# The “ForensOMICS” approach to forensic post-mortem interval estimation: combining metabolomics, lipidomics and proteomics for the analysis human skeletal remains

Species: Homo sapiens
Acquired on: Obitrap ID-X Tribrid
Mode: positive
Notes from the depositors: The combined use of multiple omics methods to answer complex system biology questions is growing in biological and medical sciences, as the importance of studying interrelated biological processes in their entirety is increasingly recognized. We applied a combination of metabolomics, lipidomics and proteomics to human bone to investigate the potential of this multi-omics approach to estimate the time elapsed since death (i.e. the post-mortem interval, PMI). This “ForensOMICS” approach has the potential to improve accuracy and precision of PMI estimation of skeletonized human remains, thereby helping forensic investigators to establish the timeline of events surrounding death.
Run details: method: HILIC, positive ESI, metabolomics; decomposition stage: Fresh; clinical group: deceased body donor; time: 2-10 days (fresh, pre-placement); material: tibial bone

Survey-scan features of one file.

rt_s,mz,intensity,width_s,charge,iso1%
305,494.250,5.6e4,6,-,-
305,400.218,5.2e4,12,-,-
305,292.126,5.1e4,12,-,-
305,624.956,5.0e4,12,-,-
305,539.717,4.7e4,15,-,-
305,422.201,4.7e4,10,-,-
305,328.197,4.2e4,13,-,-
306,478.190,1.3e5,6,1,35
306,137.050,8.6e4,6,-,-
306,283.139,4.1e4,16,-,-
307,295.065,2.8e5,5,1,9
307,493.247,2.6e5,6,-,-
307,175.001,7.6e4,5,-,-
307,475.218,6.5e4,6,-,-
307,273.083,5.6e4,4,-,-
307,363.163,4.4e4,6,-,-
308,138.042,2.3e5,6,-,-
308,602.441,1.2e5,12,-,-
308,684.560,1.2e5,12,-,-
308,700.555,8.4e4,15,-,-
308,924.137,7.9e4,2,-,-
308,267.144,7.9e4,12,-,-
308,740.462,7.1e4,17,-,-
308,341.181,6.9e4,9,-,-
308,611.386,6.6e4,13,-,-
308,371.227,6.5e4,3,-,-
308,538.344,5.9e4,22,-,-
308,556.440,5.9e4,7,-,-
308,735.021,5.5e4,11,-,-
308,902.626,5.5e4,30,-,-
308,569.068,5.5e4,9,-,-
308,864.534,4.3e4,12,-,-
308,274.273,4.1e4,12,-,-
309,181.009,1.2e5,7,-,-
309,250.104,8.7e4,5,-,-
310,640.402,4.7e4,15,-,-
310,272.086,4.6e4,4,-,-
310,173.459,1.5e5,3,-,-
310,552.685,9.0e4,9,-,-
310,519.041,5.3e4,3,-,-
310,192.113,5.3e4,6,-,-
311,583.074,9.6e4,7,-,-
311,483.877,7.7e4,12,-,-
311,534.386,7.7e4,6,-,-
311,173.462,6.3e4,3,-,-
311,325.150,5.5e4,9,-,-
311,494.318,5.3e4,7,-,-
311,349.183,5.0e4,5,-,-
311,437.234,4.5e4,9,-,-
311,185.139,4.3e4,6,-,-
312,778.044,1.6e5,6,-,-
312,734.521,1.3e5,3,-,-
312,880.112,1.1e5,3,-,-
312,638.971,9.7e4,7,-,-
312,817.642,7.3e4,4,-,-
312,235.973,6.3e4,7,-,-
312,646.968,4.8e4,11,-,-
312,345.231,4.6e4,17,-,-
312,804.488,4.6e4,4,-,-
312,289.046,1.0e5,5,-,-
312,249.106,1.0e5,3,-,-
312,568.399,8.3e4,3,-,-
312,508.993,7.7e4,4,-,-
312,113.723,5.9e4,6,-,-
312,469.862,5.9e4,6,-,-
312,602.942,5.7e4,4,-,-
312,732.459,5.2e4,3,-,-
312,217.105,4.7e4,5,-,-
312,690.995,4.6e4,21,-,-
312,798.499,4.6e4,5,-,-
312,863.535,4.5e4,6,2,84
312,408.368,4.4e4,44,-,-
312,204.122,4.4e4,6,-,-
312,291.044,4.3e4,3,-,-
312,760.462,4.1e4,8,-,-
313,114.410,5.5e4,6,-,-
313,250.999,5.1e4,5,-,-
313,713.008,5.0e4,20,-,-
313,174.123,1.4e5,6,-,-
313,253.129,6.7e4,7,-,-
313,113.722,5.0e4,6,-,-
313,289.237,4.7e4,9,-,-
314,384.199,6.9e4,6,-,-
314,554.392,4.7e4,9,-,-
314,271.139,1.9e5,7,-,-
314,254.113,6.0e4,7,-,-
314,550.919,4.3e4,23,-,-
314,103.955,4.0e4,6,-,-
316,160.133,2.7e5,6,1,12
316,293.121,1.6e5,9,-,-
316,235.201,1.5e5,9,-,-
316,136.050,5.1e4,9,-,-
316,112.050,4.9e4,6,-,-
317,226.079,8.7e4,6,-,-
317,173.091,7.5e4,6,-,-
317,289.040,6.7e4,6,-,-
317,344.192,5.0e4,5,-,-
317,612.425,4.9e4,13,-,-
317,366.175,4.2e4,4,-,-
318,489.805,4.1e4,12,-,-
320,214.118,1.3e5,6,-,-
320,236.100,5.3e4,4,-,-
320,197.091,4.2e4,6,-,-
320,946.151,4.0e4,10,-,-
320,863.535,4.0e4,9,2,80
320,171.076,5.4e4,9,-,-
320,315.165,4.3e4,8,-,-
321,721.505,6.1e4,7,1,68
324,337.147,8.1e4,8,-,-
324,201.134,7.5e4,5,-,-
324,495.813,4.2e4,14,-,-
324,286.187,4.0e4,7,-,-
324,797.999,1.1e5,2,-,-
324,247.143,9.5e4,6,-,-
324,121.064,8.3e4,6,-,-
324,298.139,8.0e4,6,-,-
324,597.750,7.0e4,3,-,-
324,567.694,6.6e4,37,-,-
324,841.522,6.4e4,3,-,-
324,815.076,6.2e4,5,-,-
324,252.095,5.4e4,6,-,-
324,594.945,5.1e4,10,-,-
324,378.177,4.9e4,3,-,-
324,128.081,4.7e4,11,-,-
324,887.608,4.5e4,6,-,-
324,602.943,4.4e4,9,-,-
324,375.347,4.4e4,4,-,-
324,323.132,4.4e4,5,-,-
324,328.232,4.3e4,9,-,-
325,844.584,7.0e4,2,-,-
325,651.120,6.5e4,4,3,90
325,866.097,6.0e4,4,-,-
325,885.546,4.9e4,3,2,91
325,646.969,4.0e4,9,-,-
326,104.093,2.4e5,2,-,-
326,902.627,8.0e4,3,-,-
326,184.985,5.4e4,5,-,-
326,598.419,5.3e4,2,-,-
326,313.150,4.9e4,3,-,-
327,523.000,2.4e5,6,-,-
327,207.206,2.4e5,2,-,-
327,800.057,1.9e5,13,-,-
327,880.112,1.4e5,8,2,55
327,443.340,8.5e4,8,-,-
328,104.408,1.3e5,6,-,-
328,539.048,1.2e5,6,-,-
328,103.806,9.5e4,6,-,-
328,268.103,1.0e5,6,-,-
328,640.534,1.0e5,17,-,-
328,453.784,7.8e4,6,-,-
328,636.444,7.8e4,3,3,110
329,992.742,2.8e5,3,1,42
329,777.542,2.6e5,10,2,96
329,608.384,2.5e5,5,-,-
329,843.581,2.4e5,3,2,87
329,513.888,2.3e5,5,-,-
329,879.611,2.2e5,6,1,47
329,821.568,2.2e5,4,-,-
329,563.067,2.1e5,4,-,-
329,728.587,2.1e5,7,1,61
329,819.509,2.0e5,4,-,-
329,775.483,2.0e5,4,2,93
329,682.997,2.0e5,5,-,-
329,526.430,1.9e5,4,-,-
329,364.159,1.8e5,8,-,-
329,876.659,1.7e5,3,1,78
329,580.428,1.7e5,3,-,-
329,593.088,1.5e5,4,-,-
329,832.633,1.4e5,6,-,-
329,607.428,1.4e5,4,-,-
329,552.482,1.4e5,8,-,-
329,705.011,1.3e5,5,-,-
329,570.456,1.2e5,6,-,-
329,864.037,1.0e5,4,-,-
329,568.477,8.2e4,10,-,-
329,423.274,8.1e4,6,-,-
329,524.451,7.5e4,13,-,-
330,948.717,2.8e5,5,1,68
330,535.901,2.7e5,5,2,48
330,643.405,2.7e5,3,-,-
330,578.077,2.6e5,4,3,71
330,816.638,2.5e5,5,1,44
330,592.418,2.5e5,2,-,-
330,304.299,2.5e5,3,-,-
330,860.665,2.5e5,4,1,58
330,491.373,2.4e5,3,-,-
330,731.457,2.3e5,4,2,85
330,577.366,2.3e5,5,-,-
330,772.613,2.3e5,3,1,49
330,652.409,2.3e5,3,-,-
330,646.467,2.2e5,5,-,-
330,712.507,2.1e5,5,-,-
330,622.103,2.0e5,4,-,-
330,493.649,2.0e5,4,-,-
330,553.724,2.0e5,4,-,-
330,621.894,2.0e5,6,-,-
330,537.675,1.9e5,3,3,91
330,920.686,1.9e5,4,-,-
330,426.234,1.8e5,4,-,-
330,788.608,1.8e5,3,-,-
330,103.808,1.8e5,3,-,-
330,104.406,1.8e5,3,-,-
330,836.587,1.7e5,8,-,-
330,753.972,1.7e5,5,-,-
330,533.717,1.7e5,7,-,-
330,797.496,1.7e5,6,-,-
330,866.097,1.6e5,3,-,-
330,744.582,1.4e5,3,-,-
330,901.623,1.3e5,9,2,128
330,964.713,1.3e5,4,1,63
330,555.854,1.2e5,4,-,-
330,389.257,1.1e5,6,-,-
330,453.209,1.1e5,5,-,-
330,325.150,9.8e4,6,-,-
330,540.445,9.7e4,5,-,-
330,409.183,9.5e4,6,-,-
330,666.466,8.7e4,7,-,-
330,393.209,8.4e4,13,-,-
330,419.315,6.3e4,21,-,-
330,342.177,1.4e5,6,-,-
330,299.134,7.6e4,7,-,-
330,448.217,6.5e4,3,-,-
331,286.223,4.0e4,9,-,-
332,104.120,2.4e5,8,-,-
333,146.081,6.2e4,5,-,-
333,261.130,5.6e4,5,-,-
334,554.058,9.1e4,10,3,88
334,815.077,8.9e4,4,-,-
334,690.995,7.3e4,4,-,-
334,921.690,6.9e4,3,-,-
334,651.454,6.8e4,7,-,-
334,885.547,6.5e4,4,-,-
334,640.403,6.0e4,5,-,-
334,308.121,5.4e4,6,-,-
334,550.919,4.4e4,13,-,-
334,612.425,4.3e4,3,3,156
334,563.736,9.9e4,3,-,-
334,182.053,7.9e4,3,-,-
334,171.123,7.5e4,4,-,-
334,133.085,4.6e4,6,-,-
334,297.155,4.4e4,5,-,-
335,534.052,1.5e5,4,-,-
335,309.116,1.5e5,5,-,-
335,239.063,7.1e4,8,-,-
335,688.433,6.8e4,4,-,-
335,270.108,6.5e4,6,-,-
335,367.197,5.9e4,10,-,-
335,442.229,4.8e4,5,-,-
335,464.633,4.8e4,2,-,-
335,172.152,4.8e4,3,-,-
335,572.932,4.4e4,14,-,-
336,110.071,1.1e5,6,-,-
336,160.133,1.0e5,6,-,-
336,217.081,7.9e4,7,-,-
336,199.071,4.5e4,9,-,-
337,173.092,4.3e4,9,-,-
337,124.075,5.2e4,7,-,-
338,194.117,2.0e5,10,-,-
338,902.626,5.7e4,29,-,-
338,394.171,4.9e4,12,-,-
338,624.955,4.6e4,5,-,-
338,859.101,4.4e4,8,-,-
338,910.122,4.3e4,7,-,-
338,968.166,4.0e4,5,-,-
340,710.447,7.8e4,6,-,-
340,214.118,6.1e4,7,-,-
340,586.319,5.0e4,6,-,-
340,295.226,4.1e4,15,-,-
340,655.078,4.0e4,3,-,-
340,238.079,1.1e5,7,-,-
340,233.149,1.1e5,5,-,-
340,637.113,8.4e4,2,-,-
340,377.326,5.3e4,30,-,-
340,128.950,5.2e4,6,-,-
340,413.214,5.1e4,10,-,-
340,320.207,5.0e4,3,-,-
340,584.472,4.7e4,5,-,-
340,525.041,4.7e4,5,-,-
340,745.585,4.1e4,10,-,-
342,519.041,6.1e4,14,-,-
342,125.071,5.3e4,9,-,-
342,227.150,5.2e4,5,-,-
342,316.197,4.9e4,6,-,-
342,196.144,4.6e4,8,-,-
342,492.376,4.4e4,3,-,-
342,539.717,5.6e4,20,-,-
342,341.181,4.9e4,10,-,-
342,396.187,4.9e4,9,-,-
342,279.924,4.7e4,5,-,-
342,289.236,4.2e4,40,-,-
344,128.081,6.5e4,6,-,-
344,611.721,4.0e4,7,-,-
346,368.193,2.1e5,7,-,-
346,194.128,1.6e5,5,-,-
346,390.175,1.2e5,8,1,17
346,157.108,1.2e5,8,-,-
346,821.568,1.1e5,6,-,-
346,636.778,6.6e4,5,-,-
346,426.246,5.9e4,6,-,-
346,597.045,5.5e4,9,-,-
346,382.208,5.4e4,10,-,-
347,231.144,2.6e5,6,1,10
347,275.074,1.4e5,7,-,-
347,190.118,8.4e4,6,-,-
347,356.192,5.5e4,8,-,-
347,578.746,4.6e4,7,-,-
348,400.218,4.2e4,15,-,-
348,146.117,7.9e4,6,-,-
348,757.034,4.8e4,11,-,-
348,228.170,4.0e4,7,-,-
349,539.281,6.3e4,20,-,-
349,665.794,5.3e4,9,-,-
349,624.955,5.2e4,5,-,-
349,483.408,4.1e4,5,-,-
349,600.467,4.0e4,13,-,-
349,828.515,4.0e4,5,-,-
350,266.110,6.2e4,7,-,-
351,131.081,4.3e4,9,-,-
351,143.117,4.0e4,10,-,-
351,202.180,2.0e5,6,-,-
351,163.122,7.0e4,8,-,-
351,779.047,5.1e4,32,-,-
351,543.339,4.1e4,5,-,-
351,906.698,4.0e4,8,-,-
352,173.461,1.2e5,12,-,-
352,598.084,6.9e4,26,-,-
352,705.512,4.8e4,9,-,-
352,613.093,4.5e4,3,-,-
352,469.862,4.3e4,22,-,-
352,250.999,4.1e4,12,-,-
355,577.742,1.6e5,10,-,-
355,607.763,8.4e4,3,-,-
355,640.534,8.1e4,37,-,-
355,614.482,5.8e4,5,-,-
355,514.389,5.4e4,28,-,-
355,351.106,4.8e4,6,-,-
355,535.901,1.9e5,59,-,-
355,799.555,1.5e5,5,-,-
355,721.505,1.2e5,5,1,49
355,357.176,6.7e4,10,-,-
355,480.425,5.9e4,17,-,-
355,371.203,5.3e4,6,-,-
355,945.650,5.3e4,6,2,86
355,668.982,5.2e4,8,-,-
355,282.144,4.9e4,5,-,-
355,842.525,4.4e4,9,-,-
355,198.123,4.2e4,8,-,-
356,548.392,1.6e5,12,-,-
356,533.717,1.4e5,12,-,-
356,482.404,1.4e5,54,-,-
356,386.203,1.3e5,8,-,-
356,771.049,9.9e4,10,-,-
356,621.769,9.2e4,31,-,-
356,358.208,8.9e4,6,-,-
356,349.183,7.5e4,11,-,-
356,776.485,5.6e4,6,-,-
356,735.021,5.2e4,37,-,-
356,481.261,4.6e4,12,-,-
356,837.088,4.5e4,8,-,-
356,910.123,4.0e4,6,-,-
356,602.943,4.0e4,21,-,-
356,187.118,1.2e5,5,-,-
357,120.055,1.2e5,6,-,-
357,166.072,1.2e5,7,-,-
357,364.150,1.0e5,11,-,-
357,924.638,5.5e4,3,-,-
357,138.066,5.1e4,9,-,-
357,663.452,4.9e4,11,-,-
357,481.240,4.3e4,6,-,-
359,369.177,1.4e5,10,-,-
359,130.049,4.2e4,9,-,-
359,223.068,4.0e4,24,-,-
359,408.185,1.4e5,8,1,28
359,202.107,5.3e4,6,-,-
360,173.459,2.3e5,5,-,-
360,665.795,5.7e4,8,-,-
360,789.611,4.0e4,28,-,-
360,386.132,4.0e4,9,-,-
360,194.128,9.4e4,5,-,-
360,176.102,7.0e4,5,-,-
360,201.134,5.4e4,6,-,-
360,445.789,4.0e4,23,-,-
361,292.126,1.2e5,8,-,-
361,231.144,9.7e4,5,-,-
361,461.211,7.7e4,6,-,-
361,285.155,7.1e4,9,-,-
361,439.229,7.0e4,8,-,-
361,325.037,5.2e4,8,-,-
361,174.013,5.0e4,10,-,-
361,156.101,4.9e4,10,-,-
361,171.112,4.4e4,7,-,-
361,578.746,4.3e4,17,-,-
362,112.086,1.9e5,4,-,-
362,308.121,5.9e4,8,-,-
363,272.123,1.5e5,11,-,-
363,286.139,1.4e5,7,-,-
363,294.105,1.1e5,7,-,-
363,169.097,4.3e4,27,-,-
363,501.382,4.1e4,34,-,-
364,270.144,1.1e5,10,-,-
